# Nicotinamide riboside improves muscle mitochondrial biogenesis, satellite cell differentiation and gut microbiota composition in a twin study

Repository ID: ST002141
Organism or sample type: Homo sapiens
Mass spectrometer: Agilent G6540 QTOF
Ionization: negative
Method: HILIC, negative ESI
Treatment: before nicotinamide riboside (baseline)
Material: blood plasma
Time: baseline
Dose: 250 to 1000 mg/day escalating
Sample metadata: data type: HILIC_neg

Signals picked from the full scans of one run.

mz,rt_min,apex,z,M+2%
518.993,11.66,1.3e3,-,-
346.994,11.66,1.1e3,-,-
739.001,11.66,1.1e3,-,-
242.989,11.66,1.1e3,-,-
278.987,11.66,9.2e2,-,-
717.004,11.67,1.2e3,-,-
262.994,11.67,1.2e3,-,-
731.004,11.67,1.1e3,-,-
260.998,11.67,8.6e2,-,-
789.007,11.68,1.1e3,-,-
576.998,11.68,1.1e3,-,-
813.005,11.68,1.1e3,-,-
370.992,11.68,1.1e3,-,-
755.005,11.68,1.0e3,-,-
348.991,11.68,9.7e2,-,-
468.994,11.69,1.3e3,-,-
463.002,11.69,1.2e3,-,-
747.004,11.69,1.2e3,-,-
743.002,11.69,1.0e3,-,-
887.004,11.69,8.6e2,-,-
283.000,11.69,8.2e2,-,-
625.003,11.70,1.1e3,-,-
543.003,11.70,1.1e3,-,-
827.008,11.70,1.0e3,-,-
236.980,11.70,1.0e3,-,-
240.994,11.70,1.0e3,-,-
690.996,11.70,1.0e3,-,-
424.992,11.71,1.3e3,-,-
707.000,11.71,1.3e3,-,-
797.003,11.71,1.1e3,-,-
286.984,11.71,1.0e3,-,-
653.002,11.71,1.0e3,-,-
582.994,11.71,9.8e2,-,-
310.993,11.71,9.3e2,-,-
444.997,11.72,1.3e3,-,-
695.002,11.72,1.3e3,-,-
528.996,11.72,1.3e3,-,-
689.004,11.72,1.2e3,-,-
558.993,11.72,1.0e3,-,-
833.007,11.72,1.0e3,-,-
865.007,11.72,9.5e2,-,-
825.002,11.72,8.5e2,-,-
565.001,11.73,1.3e3,-,-
544.995,11.73,1.3e3,-,-
889.013,11.73,1.1e3,-,-
694.997,11.73,9.3e2,-,-
955.010,11.73,8.9e2,-,-
903.011,11.73,8.8e2,-,-
598.994,11.74,1.3e3,-,-
304.995,11.74,1.2e3,-,-
336.991,11.74,1.2e3,-,-
292.987,11.74,1.1e3,-,-
320.998,11.74,1.1e3,-,-
340.995,11.75,1.3e3,-,-
661.001,11.75,1.2e3,-,-
230.987,11.75,1.1e3,-,-
863.007,11.75,1.0e3,-,-
997.010,11.75,8.7e2,-,-
937.007,11.75,8.6e2,-,-
647.000,11.76,1.2e3,-,-
755.002,11.76,1.1e3,-,-
284.996,11.76,1.1e3,-,-
352.991,11.76,1.1e3,-,-
847.009,11.76,9.9e2,-,-
494.994,11.76,9.7e2,-,-
919.005,11.76,9.0e2,-,-
252.989,11.76,8.2e2,-,-
176.998,11.76,8.2e2,-,-
274.992,11.77,1.3e3,-,-
644.999,11.77,1.3e3,-,-
296.994,11.77,1.2e3,-,-
691.003,11.77,1.1e3,-,-
555.002,11.77,1.1e3,-,-
753.003,11.77,1.0e3,-,-
737.000,11.77,1.0e3,-,-
815.008,11.77,9.7e2,-,-
382.996,11.78,1.2e3,-,-
364.998,11.78,1.1e3,-,-
428.992,11.78,1.0e3,-,-
1001.009,11.78,8.4e2,-,-
627.002,11.79,1.3e3,-,-
415.000,11.79,1.2e3,-,-
681.001,11.79,1.2e3,-,-
272.995,11.79,1.1e3,-,-
793.005,11.79,1.1e3,-,-
380.999,11.79,1.1e3,-,-
749.014,11.79,1.0e3,-,-
330.990,11.79,1.0e3,-,-
759.008,11.79,9.8e2,-,-
513.005,11.79,9.7e2,-,-
602.994,11.80,1.1e3,-,-
709.001,11.80,1.1e3,-,-
873.007,11.80,8.9e2,-,-
502.992,11.81,1.2e3,-,-
659.000,11.81,1.2e3,-,-
316.988,11.81,1.1e3,-,-
634.997,11.81,1.1e3,-,-
320.994,11.81,1.0e3,-,-
677.003,11.82,1.2e3,-,-
474.996,11.82,1.2e3,-,-
515.002,11.82,1.2e3,-,-
773.003,11.82,1.2e3,-,-
663.005,11.82,1.2e3,-,-
180.990,11.82,1.1e3,-,-
521.003,11.82,1.1e3,-,-
823.012,11.82,8.8e2,-,-
887.003,11.82,8.4e2,-,-
915.002,11.82,8.3e2,-,-
545.000,11.83,1.3e3,-,-
891.010,11.83,1.1e3,-,-
542.998,11.83,1.1e3,-,-
761.004,11.83,1.1e3,-,-
693.002,11.83,1.0e3,-,-
959.010,11.83,9.2e2,-,-
949.004,11.83,8.4e2,-,-
907.005,11.83,8.2e2,-,-
630.995,11.85,1.3e3,-,-
578.996,11.85,1.2e3,-,-
652.997,11.85,1.1e3,-,-
855.004,11.85,1.1e3,-,-
310.996,11.85,1.1e3,-,-
701.004,11.85,1.0e3,-,-
901.005,11.85,8.3e2,-,-
667.000,11.86,1.3e3,-,-
468.990,11.86,1.2e3,-,-
438.998,11.86,1.2e3,-,-
843.019,11.86,1.0e3,-,-
352.993,11.86,1.0e3,-,-
735.004,11.86,9.3e2,-,-
625.004,11.86,9.1e2,-,-
643.000,11.87,1.2e3,-,-
657.001,11.87,1.2e3,-,-
259.001,11.87,1.2e3,-,-
274.989,11.87,1.0e3,-,-
697.005,11.87,1.0e3,-,-
857.006,11.87,8.7e2,-,-
973.008,11.87,8.4e2,-,-
570.997,11.88,1.3e3,-,-
286.985,11.88,9.5e2,-,-
894.997,11.88,9.0e2,-,-
428.998,11.89,1.2e3,-,-
460.995,11.89,1.2e3,-,-
765.005,11.89,1.1e3,-,-
113.989,11.89,1.1e3,-,-
897.004,11.89,1.1e3,-,-
312.991,11.89,1.1e3,-,-
627.008,11.90,1.1e3,-,-
339.000,11.90,1.0e3,-,-
317.003,11.90,9.9e2,-,-
740.993,11.90,9.5e2,-,-
883.004,11.90,8.8e2,-,-
957.009,11.90,8.3e2,-,-
556.997,11.91,1.3e3,-,-
354.994,11.91,1.3e3,-,-
561.002,11.91,1.2e3,-,-
933.008,11.91,8.9e2,-,-
384.996,11.92,1.3e3,-,-
543.002,11.92,1.2e3,-,-
685.004,11.92,1.2e3,-,-
620.999,11.92,1.1e3,-,-
240.992,11.92,1.1e3,-,-
743.008,11.92,8.7e2,-,-
1065.013,11.92,8.6e2,-,-
688.994,11.93,1.2e3,-,-
250.995,11.93,1.1e3,-,-
729.007,11.93,1.1e3,-,-
635.005,11.93,1.0e3,-,-
774.999,11.93,9.6e2,-,-
758.997,11.93,9.0e2,-,-
352.988,11.93,8.8e2,-,-
290.991,11.93,8.7e2,-,-
923.009,11.93,8.4e2,-,-
530.994,11.94,1.2e3,-,-
687.002,11.94,1.2e3,-,-
558.996,11.94,1.2e3,-,-
478.997,11.94,1.1e3,-,-
817.009,11.94,8.8e2,-,-
366.994,11.95,1.3e3,-,-
601.001,11.95,1.2e3,-,-
638.998,11.95,1.2e3,-,-
716.998,11.95,1.1e3,-,-
286.989,11.95,1.1e3,-,-
328.992,11.95,1.1e3,-,-
603.000,11.95,1.0e3,-,-
863.014,11.95,9.3e2,-,-
378.993,11.96,1.2e3,-,-
578.996,11.96,1.1e3,-,-
757.007,11.96,1.1e3,-,-
859.013,11.96,1.0e3,-,-
979.011,11.96,9.4e2,-,-
298.995,11.97,1.3e3,-,-
365.001,11.97,1.1e3,-,-
447.002,11.97,1.0e3,-,-
696.998,11.97,1.0e3,-,-
1031.013,11.97,8.3e2,-,-
606.996,11.98,1.3e3,-,-
388.995,11.98,1.3e3,-,-
759.006,11.98,1.0e3,-,-
766.998,11.98,9.7e2,-,-
771.008,11.98,9.6e2,-,-
947.006,11.98,8.5e2,-,-
839.006,11.98,8.4e2,-,-
494.997,11.99,1.3e3,-,-
529.002,11.99,1.1e3,-,-
474.993,11.99,1.1e3,-,-
801.012,11.99,9.4e2,-,-
592.997,12.00,1.2e3,-,-
705.008,12.00,1.0e3,-,-
707.006,12.00,9.5e2,-,-
666.993,12.00,9.5e2,-,-
640.999,12.01,1.3e3,-,-
413.000,12.01,1.1e3,-,-
819.004,12.01,9.8e2,-,-
306.996,12.02,1.3e3,-,-
763.002,12.02,1.1e3,-,-
783.002,12.02,1.1e3,-,-
827.002,12.02,1.0e3,-,-
907.006,12.02,8.5e2,-,-
1039.008,12.02,8.3e2,-,-
949.010,12.02,8.2e2,-,-
717.005,12.03,9.7e2,-,-
925.009,12.03,9.0e2,-,-
579.006,12.03,8.8e2,-,-
338.995,12.04,1.3e3,-,-
568.997,12.04,1.3e3,-,-
278.990,12.04,1.1e3,-,-
853.006,12.04,1.0e3,-,-
364.991,12.05,1.3e3,-,-
538.994,12.05,1.2e3,-,-
444.994,12.05,1.2e3,-,-
312.993,12.05,1.1e3,-,-
785.008,12.05,9.8e2,-,-
446.996,12.06,1.3e3,-,-
649.001,12.06,1.2e3,-,-
494.991,12.06,1.2e3,-,-
370.995,12.06,1.2e3,-,-
545.000,12.06,1.2e3,-,-
252.988,12.06,1.0e3,-,-
266.994,12.06,8.8e2,-,-
559.000,12.07,1.2e3,-,-
611.001,12.07,1.2e3,-,-
707.000,12.07,1.1e3,-,-
602.994,12.07,1.1e3,-,-
797.001,12.07,1.0e3,-,-
805.003,12.07,9.4e2,-,-
823.001,12.07,9.1e2,-,-
566.998,12.08,1.3e3,-,-
258.998,12.08,1.3e3,-,-
659.003,12.08,1.3e3,-,-
861.006,12.08,1.0e3,-,-
747.007,12.08,9.2e2,-,-
735.011,12.08,8.6e2,-,-
1071.014,12.08,8.4e2,-,-
302.988,12.09,1.2e3,-,-
661.009,12.09,1.1e3,-,-
753.005,12.09,9.3e2,-,-
825.003,12.09,8.4e2,-,-
1041.015,12.10,8.7e2,-,-
881.014,12.10,8.4e2,-,-
889.001,12.10,8.4e2,-,-
452.993,12.11,1.3e3,-,-
320.998,12.11,1.2e3,-,-
346.995,12.11,1.2e3,-,-
242.990,12.11,1.2e3,-,-
590.992,12.11,1.1e3,-,-
240.992,12.11,1.1e3,-,-
609.001,12.11,1.1e3,-,-
176.998,12.11,8.6e2,-,-
919.007,12.11,8.3e2,-,-
631.000,12.12,1.3e3,-,-
730.996,12.12,1.1e3,-,-
771.004,12.12,1.0e3,-,-
474.996,12.13,1.3e3,-,-
413.000,12.13,1.2e3,-,-
444.994,12.13,1.2e3,-,-
280.989,12.13,1.1e3,-,-
820.999,12.13,1.1e3,-,-
859.000,12.13,9.9e2,-,-
563.002,12.13,9.8e2,-,-
292.992,12.13,9.5e2,-,-
835.005,12.13,9.2e2,-,-
971.010,12.13,8.3e2,-,-
1009.011,12.13,8.2e2,-,-
883.007,12.14,8.6e2,-,-
415.001,12.15,1.3e3,-,-
284.996,12.15,1.0e3,-,-
310.994,12.15,9.9e2,-,-
378.997,12.16,1.2e3,-,-
728.999,12.16,1.2e3,-,-
727.004,12.16,1.2e3,-,-
614.998,12.16,1.1e3,-,-
831.006,12.16,1.0e3,-,-
925.000,12.16,9.1e2,-,-
856.997,12.16,8.9e2,-,-
613.003,12.17,1.3e3,-,-
334.989,12.17,1.0e3,-,-
192.991,12.17,1.0e3,-,-
758.997,12.17,9.4e2,-,-
1035.004,12.17,8.7e2,-,-
336.991,12.18,1.3e3,-,-
524.996,12.18,1.3e3,-,-
787.005,12.18,1.2e3,-,-
252.990,12.18,9.3e2,-,-
784.996,12.18,8.3e2,-,-
528.997,12.19,1.3e3,-,-
478.992,12.19,1.2e3,-,-
773.010,12.19,1.1e3,-,-
620.998,12.19,1.1e3,-,-
304.991,12.19,1.1e3,-,-
638.998,12.20,1.2e3,-,-
420.991,12.20,1.1e3,-,-
965.004,12.20,8.6e2,-,-
672.999,12.21,1.2e3,-,-
602.994,12.21,1.2e3,-,-
733.002,12.21,1.2e3,-,-
424.990,12.21,1.1e3,-,-
286.988,12.21,9.2e2,-,-
744.997,12.21,9.1e2,-,-
494.999,12.22,1.1e3,-,-
228.994,12.22,9.3e2,-,-
755.006,12.22,9.1e2,-,-
726.998,12.22,8.6e2,-,-
545.003,12.23,1.3e3,-,-
921.008,12.23,1.0e3,-,-
366.991,12.24,1.1e3,-,-
917.000,12.24,9.0e2,-,-
572.994,12.25,1.0e3,-,-
772.997,12.25,8.4e2,-,-
244.992,12.26,1.2e3,-,-
424.995,12.26,1.2e3,-,-
725.002,12.26,1.0e3,-,-
642.995,12.26,9.2e2,-,-
586.999,12.27,1.3e3,-,-
284.997,12.27,1.1e3,-,-
761.005,12.27,1.1e3,-,-
247.000,12.27,9.9e2,-,-
667.008,12.27,9.1e2,-,-
899.006,12.27,9.0e2,-,-
320.996,12.27,8.7e2,-,-
388.997,12.28,1.3e3,-,-
616.998,12.28,1.2e3,-,-
749.006,12.28,1.1e3,-,-
246.982,12.28,8.6e2,-,-
331.001,12.29,1.3e3,-,-
436.997,12.29,1.3e3,-,-
444.989,12.29,1.2e3,-,-
743.001,12.29,9.9e2,-,-
230.986,12.29,9.8e2,-,-
785.008,12.29,8.9e2,-,-
533.002,12.30,1.2e3,-,-
478.999,12.30,1.2e3,-,-
677.008,12.30,1.2e3,-,-
280.988,12.31,1.2e3,-,-
684.997,12.31,1.2e3,-,-
298.995,12.31,1.1e3,-,-
901.001,12.31,1.0e3,-,-
260.999,12.31,9.8e2,-,-
212.996,12.31,8.7e2,-,-
675.000,12.32,1.2e3,-,-
575.006,12.32,9.9e2,-,-
680.996,12.33,1.1e3,-,-
286.988,12.33,9.9e2,-,-
499.003,12.34,1.1e3,-,-
496.990,12.34,1.1e3,-,-
676.996,12.34,1.0e3,-,-
859.008,12.34,8.8e2,-,-
352.994,12.35,1.3e3,-,-
600.996,12.35,1.3e3,-,-
831.007,12.35,1.1e3,-,-
380.997,12.35,1.0e3,-,-
697.006,12.35,1.0e3,-,-
479.000,12.36,1.2e3,-,-
646.999,12.36,9.0e2,-,-
240.989,12.36,8.7e2,-,-
923.014,12.37,1.1e3,-,-
822.991,12.37,9.2e2,-,-
283.000,12.37,8.9e2,-,-
787.008,12.37,8.3e2,-,-
176.998,12.37,8.2e2,-,-
362.988,12.38,1.1e3,-,-
593.001,12.38,1.1e3,-,-
609.000,12.38,1.1e3,-,-
536.994,12.38,1.1e3,-,-
658.993,12.38,1.0e3,-,-
424.994,12.40,1.2e3,-,-
494.998,12.40,1.1e3,-,-
748.996,12.41,1.1e3,-,-
380.992,12.41,9.5e2,-,-
901.012,12.41,9.3e2,-,-
272.998,12.41,8.8e2,-,-
328.997,12.41,8.5e2,-,-
262.994,12.42,1.2e3,-,-
292.987,12.42,1.1e3,-,-
793.002,12.42,9.5e2,-,-
921.018,12.43,8.2e2,-,-
761.010,12.45,1.1e3,-,-
569.005,12.46,1.2e3,-,-
330.992,12.46,9.3e2,-,-
